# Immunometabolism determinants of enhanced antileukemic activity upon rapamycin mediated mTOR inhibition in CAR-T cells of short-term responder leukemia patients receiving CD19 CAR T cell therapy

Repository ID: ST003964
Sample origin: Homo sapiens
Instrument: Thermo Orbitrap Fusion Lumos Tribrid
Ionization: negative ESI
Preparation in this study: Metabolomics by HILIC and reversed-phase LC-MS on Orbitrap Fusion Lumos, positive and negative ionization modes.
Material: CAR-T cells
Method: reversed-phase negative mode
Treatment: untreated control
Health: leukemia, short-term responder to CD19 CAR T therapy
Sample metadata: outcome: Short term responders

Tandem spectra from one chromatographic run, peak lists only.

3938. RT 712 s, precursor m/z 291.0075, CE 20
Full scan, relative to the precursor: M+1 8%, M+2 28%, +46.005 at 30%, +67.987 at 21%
53.9816;6,
74.0560;6,
82.0879;6,
86.9860;10,
100.9333;17,
112.9853;7,
166.9924;15,
180.9885;12,
186.8855;6,
186.9983;100,
202.9932;12,
207.0048;56,
208.9837;11,
210.9819;10,
227.0116;7,
230.9878;16,
242.3031;6,
250.9955;7,
271.0003;14

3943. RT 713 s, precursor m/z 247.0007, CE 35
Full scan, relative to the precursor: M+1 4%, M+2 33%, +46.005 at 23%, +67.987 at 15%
44.9978;6,
45.0541;3,
59.0135;64,
62.9885;6,
68.9954;30,
91.0218;5,
92.9954;100,
94.9946;73,
99.0049;7,
108.9902;5,
112.9852;12,
113.0015;36,
116.9280;15,
116.9956;6,
118.9934;5,
119.0110;12,
123.0045;4,
132.9903;4,
138.9999;7,
140.9957;7,
143.0113;4,
159.0057;5,
171.0844;4,
176.9972;12,
178.9923;9,
185.1358;4,
187.0005;4,
198.9985;7,
206.9874;5,
208.2027;4

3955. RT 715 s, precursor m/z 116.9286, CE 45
66.9986;1,
99.9254;100,
116.9281;6

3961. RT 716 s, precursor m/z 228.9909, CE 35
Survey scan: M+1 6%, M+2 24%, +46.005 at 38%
44.9978;2,
59.0135;3,
68.9954;53,
80.9954;1,
92.9954;64,
112.9852;100,
116.9954;1,
118.9922;3,
130.9922;2,
140.9953;2,
142.9921;18,
180.9891;2,
188.9964;1

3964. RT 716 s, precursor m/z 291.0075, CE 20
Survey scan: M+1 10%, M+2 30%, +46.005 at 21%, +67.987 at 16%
54.0621;4,
57.0343;5,
86.9861;6,
100.9335;9,
147.9742;4,
155.9335;4,
166.9920;14,
179.1069;6,
180.0660;5,
180.9890;5,
186.9984;100,
202.9931;8,
207.0046;48,
208.9849;7,
210.9817;15,
230.9886;10,
250.9940;10,
255.1260;5,
271.0005;10

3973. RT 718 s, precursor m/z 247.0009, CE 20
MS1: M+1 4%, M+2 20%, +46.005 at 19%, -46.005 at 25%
44.9978;3,
59.0135;11,
62.9884;8,
68.9955;9,
78.9587;5,
92.9955;49,
94.9947;84,
112.9853;29,
113.0017;41,
116.9282;11,
133.0079;8,
138.8524;2,
144.9915;13,
150.1438;3,
163.0006;3,
176.9977;100,
187.0007;4,
206.9869;4,
207.0067;6,
226.9935;5,
247.0001;9

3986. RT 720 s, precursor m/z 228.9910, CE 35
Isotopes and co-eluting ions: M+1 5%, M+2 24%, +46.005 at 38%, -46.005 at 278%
44.9978;2,
59.0135;1,
68.9954;49,
92.9954;69,
112.9852;100,
118.9921;4,
130.9921;1,
140.9953;1,
142.9921;16,
161.0014;1,
180.9889;1

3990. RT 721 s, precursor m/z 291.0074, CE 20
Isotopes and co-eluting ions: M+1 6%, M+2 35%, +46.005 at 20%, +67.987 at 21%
53.9579;3,
73.0292;3,
95.0135;4,
100.9334;9,
111.0059;5,
112.9848;4,
141.0825;3,
144.9231;4,
159.0060;3,
166.9921;15,
180.9887;5,
186.9984;100,
202.9937;7,
207.0048;38,
208.9836;4,
210.9814;6,
227.0119;5,
230.9878;12,
250.9952;4,
271.0001;3

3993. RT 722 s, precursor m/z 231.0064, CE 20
59.0135;10,
68.9956;7,
78.9998;35,
82.8943;5,
91.0218;9,
92.9954;19,
99.0410;5,
104.9954;7,
106.9592;5,
114.9898;6,
116.9282;8,
116.9961;20,
119.0113;10,
127.0000;8,
130.9921;100,
142.9922;9,
147.0058;24,
156.9207;6,
163.0009;5,
167.0122;14,
170.9870;51,
171.0056;8,
182.9879;11,
184.9497;17,
190.9929;6,
191.0121;5,
210.9820;26,
210.9995;7,
215.1106;9,
231.0058;11

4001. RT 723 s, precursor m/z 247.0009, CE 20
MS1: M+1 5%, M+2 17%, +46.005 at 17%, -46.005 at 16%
44.9979;4,
56.0400;2,
62.9885;5,
68.9955;26,
73.0182;2,
78.9588;2,
92.9955;43,
94.9947;47,
112.9853;100,
113.0017;36,
116.9282;6,
130.9922;2,
133.0079;7,
144.9915;10,
176.9977;81,
178.9927;2,
187.0013;2,
198.9993;2,
206.9874;5,
207.0070;3,
218.1237;2,
226.9936;5,
246.9998;8

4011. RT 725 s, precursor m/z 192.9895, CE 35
44.9978;10,
46.9017;4,
46.9636;3,
53.9453;3,
57.9000;4,
68.9955;12,
77.0245;5,
78.9589;5,
78.9997;5,
79.9572;8,
86.9496;22,
88.0640;4,
92.9956;6,
102.9332;100,
104.9955;18,
116.9956;10,
130.9392;22,
132.9902;16

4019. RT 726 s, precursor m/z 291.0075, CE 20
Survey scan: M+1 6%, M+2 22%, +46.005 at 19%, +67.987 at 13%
56.9222;2,
62.9885;3,
71.9406;2,
86.9862;4,
92.9955;3,
98.0749;2,
100.9333;5,
112.9854;2,
126.9057;2,
128.9966;2,
166.9921;13,
166.9989;2,
186.9984;100,
202.9931;3,
204.9888;2,
207.0046;41,
208.9830;3,
210.9817;4,
227.0113;5,
230.9884;11,
250.9943;3,
270.9820;2,
271.0004;3,
291.0070;4

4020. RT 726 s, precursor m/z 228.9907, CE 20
58.9935;2,
68.9955;10,
92.9955;23,
112.9853;100,
118.9922;1,
132.9915;3,
142.9922;8,
180.9894;2,
182.9883;19,
208.9840;8,
209.0031;1,
228.9908;3

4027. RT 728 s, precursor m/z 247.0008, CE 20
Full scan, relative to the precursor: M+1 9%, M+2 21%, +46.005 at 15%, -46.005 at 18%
44.9979;2,
62.9886;2,
68.9955;30,
77.9733;1,
86.9883;2,
92.9955;22,
94.9947;12,
99.9646;1,
110.8539;1,
112.9853;100,
113.0017;15,
116.9282;5,
119.0113;1,
130.9923;2,
133.0082;3,
137.0820;2,
155.1734;1,
159.0062;1,
176.9977;53,
178.9925;2,
187.0012;2,
206.9872;2,
207.0072;2,
226.9932;3,
246.9998;5

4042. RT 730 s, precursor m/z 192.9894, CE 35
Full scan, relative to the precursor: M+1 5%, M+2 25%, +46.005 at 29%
44.9979;18,
46.9254;4,
57.9706;4,
58.9936;5,
66.9987;5,
68.9955;9,
86.9496;29,
102.9332;100,
104.9955;12,
116.9954;6,
130.9393;24,
132.9903;14,
136.9859;5,
144.9901;5,
152.9964;8,
190.0771;4

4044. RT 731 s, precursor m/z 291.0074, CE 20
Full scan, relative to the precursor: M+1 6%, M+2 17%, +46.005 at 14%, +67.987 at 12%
52.0634;2,
55.9722;2,
57.0344;2,
59.9938;2,
60.9438;2,
62.9886;4,
70.8851;2,
71.0299;2,
73.0292;2,
99.0256;2,
100.9334;4,
125.1432;2,
127.8962;2,
127.9411;2,
128.8433;2,
164.8259;2,
166.9922;14,
180.9894;2,
186.9984;100,
202.9927;2,
204.9884;3,
207.0046;43,
208.9828;2,
210.9823;5,
227.0114;6,
230.9883;6,
250.9942;4,
270.9820;2,
274.1118;2

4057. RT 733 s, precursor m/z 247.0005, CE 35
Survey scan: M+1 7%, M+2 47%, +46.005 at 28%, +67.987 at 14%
44.9979;3,
57.0344;3,
57.9521;3,
68.9955;100,
86.9887;5,
92.9954;66,
94.9946;12,
99.0050;4,
102.8807;3,
108.9902;4,
111.0047;7,
112.9852;48,
113.0017;15,
114.9998;4,
115.9187;3,
116.9207;3,
116.9281;14,
116.9956;7,
118.9922;4,
119.0112;7,
123.0048;4,
128.9957;7,
130.9923;8,
138.9996;7,
140.9955;8,
143.0112;5,
154.9925;5,
159.0058;5,
166.9937;4,
176.9972;6,
178.9922;21,
187.0006;4,
198.9983;12,
206.9870;10,
207.0061;3,
226.9932;4

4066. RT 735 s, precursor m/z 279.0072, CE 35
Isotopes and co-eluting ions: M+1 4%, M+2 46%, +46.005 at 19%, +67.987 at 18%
57.0343;2,
62.9885;3,
68.9955;89,
92.9954;12,
94.9946;24,
96.9598;34,
104.9954;9,
112.9853;84,
114.9997;3,
116.9953;4,
117.0425;2,
120.9902;5,
125.0016;10,
126.9995;2,
132.9904;2,
135.0247;3,
140.9966;4,
143.0120;3,
145.0078;100,
147.0061;2,
148.9852;3,
151.0180;2,
152.9958;2,
166.9925;2,
170.9869;9,
171.0054;3,
178.9940;2,
182.9870;3,
186.9982;2,
190.9924;3,
194.9867;3,
199.0009;3,
209.0038;4,
218.9875;4,
238.9935;4,
267.9677;2

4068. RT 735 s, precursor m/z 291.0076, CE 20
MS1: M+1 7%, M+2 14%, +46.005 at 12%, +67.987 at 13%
62.9886;3,
82.1032;1,
100.9334;4,
103.1367;2,
112.9855;2,
144.9232;2,
166.9922;12,
180.9890;2,
186.9984;100,
202.9934;4,
207.0046;42,
210.9817;4,
227.0107;5,
230.9883;5,
246.1137;2,
250.9942;2,
270.9830;2,
270.9997;3,
291.0065;4

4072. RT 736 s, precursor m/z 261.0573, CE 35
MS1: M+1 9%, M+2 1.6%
59.0135;12,
68.9955;100,
83.9306;2,
92.0583;7,
92.9955;4,
99.9256;2,
102.9332;8,
104.9954;5,
125.0089;3,
128.9956;1,
129.0536;1,
130.9393;2,
147.0640;8,
148.0482;2,
154.9921;12,
200.9960;1,
220.9835;2

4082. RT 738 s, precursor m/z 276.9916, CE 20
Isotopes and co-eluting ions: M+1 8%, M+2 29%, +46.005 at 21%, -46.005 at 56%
92.9954;3,
111.0058;4,
112.1094;2,
127.8643;2,
128.9966;5,
146.9874;2,
149.9745;2,
153.0153;2,
158.2058;2,
173.0212;2,
192.9890;100,
193.0278;4,
197.1914;2,
201.1684;2,
202.9860;2,
212.9952;15,
216.9913;4,
236.9979;4,
257.0026;3

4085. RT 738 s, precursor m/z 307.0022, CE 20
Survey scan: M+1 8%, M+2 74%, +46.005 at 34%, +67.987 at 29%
70.9929;7,
78.9998;13,
90.9999;10,
92.9953;12,
94.9947;100,
102.9564;81,
111.0058;25,
112.9852;40,
128.9964;38,
142.9921;12,
146.9871;15,
149.0024;22,
150.9405;8,
152.9963;46,
154.9927;12,
163.8428;8,
170.9869;16,
173.0024;15,
174.9992;10,
179.0114;10,
182.9870;34,
202.9931;47,
220.9848;11,
222.9992;53,
243.0050;23,
243.0222;10,
261.0159;10,
262.1435;8,
266.9877;19,
286.9957;15,
301.7394;8,
307.0006;9

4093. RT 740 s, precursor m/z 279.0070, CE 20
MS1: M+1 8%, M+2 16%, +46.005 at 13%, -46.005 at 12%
62.9884;2,
68.9954;20,
92.9954;2,
94.9946;7,
112.9852;100,
120.9903;2,
125.0017;1,
127.0009;1,
140.9965;3,
144.9914;8,
145.0078;57,
148.9851;1,
168.9914;6,
170.9871;6,
176.9976;3,
198.9819;2,
209.0038;27,
218.9879;3,
238.9934;2,
258.9831;1,
259.0003;2,
279.0061;2

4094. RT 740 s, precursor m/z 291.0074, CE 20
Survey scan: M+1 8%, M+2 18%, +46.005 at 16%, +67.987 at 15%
47.9261;1,
57.0343;1,
62.9886;3,
100.9334;3,
136.9787;2,
144.9236;1,
152.8960;1,
166.9922;13,
180.9890;4,
186.9984;100,
202.9936;3,
204.9892;1,
207.0047;38,
208.9836;2,
210.9820;4,
223.0016;2,
227.0116;5,
230.9884;4,
232.8019;2,
243.8795;1,
250.9939;4,
270.0359;1,
270.9821;3,
271.0003;3,
291.0082;3

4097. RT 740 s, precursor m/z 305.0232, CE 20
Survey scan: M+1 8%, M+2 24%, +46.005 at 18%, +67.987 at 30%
76.8845;8,
92.9956;11,
93.1288;8,
94.9946;9,
111.0062;9,
112.9852;18,
154.9921;25,
158.9779;13,
161.0020;14,
174.9554;26,
181.0077;100,
192.9892;12,
201.0140;81,
202.9928;11,
204.9917;12,
216.9893;11,
220.9837;39,
221.0201;25,
224.9978;19,
242.8354;9,
244.9837;10,
245.0028;21,
261.1507;8,
264.9911;22,
265.0087;15,
285.0156;10,
296.9664;9

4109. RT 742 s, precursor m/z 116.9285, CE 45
66.9986;1,
99.9254;100,
116.9281;6

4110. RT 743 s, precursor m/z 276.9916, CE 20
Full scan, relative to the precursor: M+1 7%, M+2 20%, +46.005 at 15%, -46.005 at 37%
50.9419;2,
57.0343;2,
62.9884;3,
92.9955;1,
111.0061;5,
128.9965;2,
146.9873;1,
153.0152;1,
192.9889;100,
193.0275;1,
209.0042;2,
212.9951;12,
216.9918;3,
236.9966;3,
257.0040;3,
257.0225;1,
276.9923;3

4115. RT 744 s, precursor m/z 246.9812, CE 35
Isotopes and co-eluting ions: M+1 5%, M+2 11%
44.9979;2,
59.0136;2,
68.9954;8,
92.9954;11,
94.9946;2,
96.9901;1,
97.0655;1,
99.0052;1,
108.9904;2,
111.0049;2,
112.9852;4,
113.0017;3,
116.9282;4,
116.9954;3,
118.9922;25,
123.0051;2,
128.9955;4,
130.9921;100,
132.9903;2,
138.9997;3,
140.9954;8,
143.0114;2,
145.0108;1,
159.0061;2,
168.9888;2,
178.9922;9,
180.9888;5,
198.9984;4,
206.9868;5,
207.0062;2,
226.9941;2

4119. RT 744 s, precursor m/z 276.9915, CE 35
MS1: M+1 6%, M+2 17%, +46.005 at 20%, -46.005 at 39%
59.0136;4,
62.9884;3,
64.0033;3,
68.9955;73,
70.9937;4,
87.0080;3,
92.9954;16,
94.9946;51,
96.9597;74,
104.9952;10,
108.9903;4,
111.0056;4,
112.9852;51,
116.9954;8,
120.9902;7,
125.0016;10,
127.0008;10,
130.0459;3,
130.8342;3,
131.0111;4,
132.9903;9,
135.0250;4,
138.0050;3,
140.9960;4,
142.9923;10,
145.0078;100,
166.9925;5,
170.9871;12,
175.0175;3,
182.9873;4,
190.9922;8,
192.9890;5,
218.9869;10,
238.9930;7

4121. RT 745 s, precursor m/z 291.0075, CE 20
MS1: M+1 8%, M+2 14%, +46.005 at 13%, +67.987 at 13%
62.9884;4,
88.0824;1,
92.9955;1,
100.9333;3,
144.9231;2,
166.9921;11,
167.8095;1,
180.9893;3,
182.9874;2,
186.9982;100,
188.0015;2,
202.9935;5,
204.9893;2,
207.0044;48,
210.9819;5,
223.0939;2,
227.0112;4,
230.9877;6,
231.0079;2,
250.9943;4,
251.0149;2,
291.0056;2

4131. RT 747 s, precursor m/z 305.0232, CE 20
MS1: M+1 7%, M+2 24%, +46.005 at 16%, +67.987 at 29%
87.0088;8,
94.9947;12,
106.8940;7,
108.0273;7,
111.0060;12,
112.9853;37,
130.0672;6,
152.9963;9,
154.9922;22,
158.9778;10,
161.0018;10,
164.0625;6,
174.9557;18,
174.9988;8,
181.0078;100,
192.9891;17,
194.8609;7,
197.0024;12,
198.9827;7,
201.0141;63,
204.9916;11,
215.1322;6,
216.9887;8,
217.0086;7,
218.9882;8,
220.9837;38,
221.0207;32,
224.9973;18,
240.9901;8,
244.9842;10,
245.0033;15,
264.9908;21,
265.0092;14,
276.7227;7,
284.9973;8,
302.7630;6

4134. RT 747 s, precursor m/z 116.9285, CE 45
66.9986;1,
99.9254;100,
116.9282;6

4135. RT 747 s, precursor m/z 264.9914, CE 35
68.9954;73,
96.9597;100,
112.9852;45,
116.9954;1,
118.9934;1,
128.9954;2,
130.9921;9,
156.9902;2,
176.9963;2,
178.9921;2,
204.9911;1,
216.9888;3

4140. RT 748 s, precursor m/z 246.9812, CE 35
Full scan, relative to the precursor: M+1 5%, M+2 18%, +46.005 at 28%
44.9979;3,
54.0439;1,
59.0136;2,
68.9954;10,
70.9934;2,
73.0081;2,
92.9954;12,
94.9946;2,
99.0049;2,
108.9904;2,
111.0049;2,
112.9853;3,
113.0018;2,
116.9281;5,
116.9954;4,
118.9922;7,
119.0112;2,
128.9954;5,
130.9921;100,
132.9904;3,
138.9997;3,
140.9953;12,
143.0110;2,
147.8634;1,
156.8207;2,
174.0793;1,
176.2008;1,
176.9965;2,
178.9921;15,
180.9890;2,
198.9986;3,
206.9870;7,
214.1886;1,
226.9931;3

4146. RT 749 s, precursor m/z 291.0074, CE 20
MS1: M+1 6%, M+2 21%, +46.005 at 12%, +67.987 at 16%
59.0135;1,
62.9885;4,
73.0822;1,
94.9946;2,
100.9332;3,
111.0061;2,
112.9853;3,
138.0699;1,
156.8255;1,
162.2084;1,
166.9921;9,
177.0924;2,
182.9870;2,
183.0057;1,
185.0036;1,
186.9982;100,
202.9935;1,
204.9892;2,
207.0044;47,
210.9819;3,
227.0111;5,
230.9881;5,
231.0070;2,
250.9935;4,
251.0134;2,
270.9825;2,
271.0002;3,
271.0169;1,
291.0080;3

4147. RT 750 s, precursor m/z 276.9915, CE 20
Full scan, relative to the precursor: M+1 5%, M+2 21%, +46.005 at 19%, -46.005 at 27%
48.9157;1,
92.9954;2,
93.9063;1,
102.8553;1,
106.9089;1,
108.9905;1,
111.0061;3,
128.9967;1,
141.9884;2,
145.8564;1,
153.0154;2,
172.0479;2,
173.0215;1,
192.9890;100,
193.0278;2,
212.9953;9,
215.8902;1,
216.9914;3,
231.0052;2,
233.1543;1,
236.9974;4,
256.9846;2,
257.0044;2

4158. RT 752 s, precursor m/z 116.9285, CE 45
66.9986;1,
99.9254;100,
116.9281;6

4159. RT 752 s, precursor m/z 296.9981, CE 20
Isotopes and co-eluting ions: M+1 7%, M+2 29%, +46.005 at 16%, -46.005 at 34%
68.9955;18,
112.9852;100,
162.9986;1

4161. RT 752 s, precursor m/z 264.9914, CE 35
68.9954;50,
96.9597;100,
112.9852;32,
128.9954;1,
130.9921;20,
156.9902;1,
176.9964;2,
178.9921;1,
216.9889;1

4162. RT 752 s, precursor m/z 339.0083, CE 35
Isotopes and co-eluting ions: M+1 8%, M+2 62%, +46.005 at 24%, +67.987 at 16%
68.9955;45,
92.9954;24,
94.9946;100,
96.9598;21,
102.9484;10,
102.9998;13,
108.9903;13,
112.9852;65,
116.9955;26,
120.9901;12,
127.0009;46,
128.9964;28,
130.9922;11,
132.9904;37,
144.9913;47,
152.9965;33,
154.9922;25,
160.9853;13,
164.9966;21,
166.9921;43,
168.9912;18,
170.9871;20,
182.9871;38,
185.0025;13,
186.9986;37,
194.9869;50,
202.9929;16,
204.9889;17,
210.9821;23,
214.9931;59,
215.0114;12,
216.9886;11,
230.9876;13,
232.9836;20,
235.0004;14,
250.9935;12
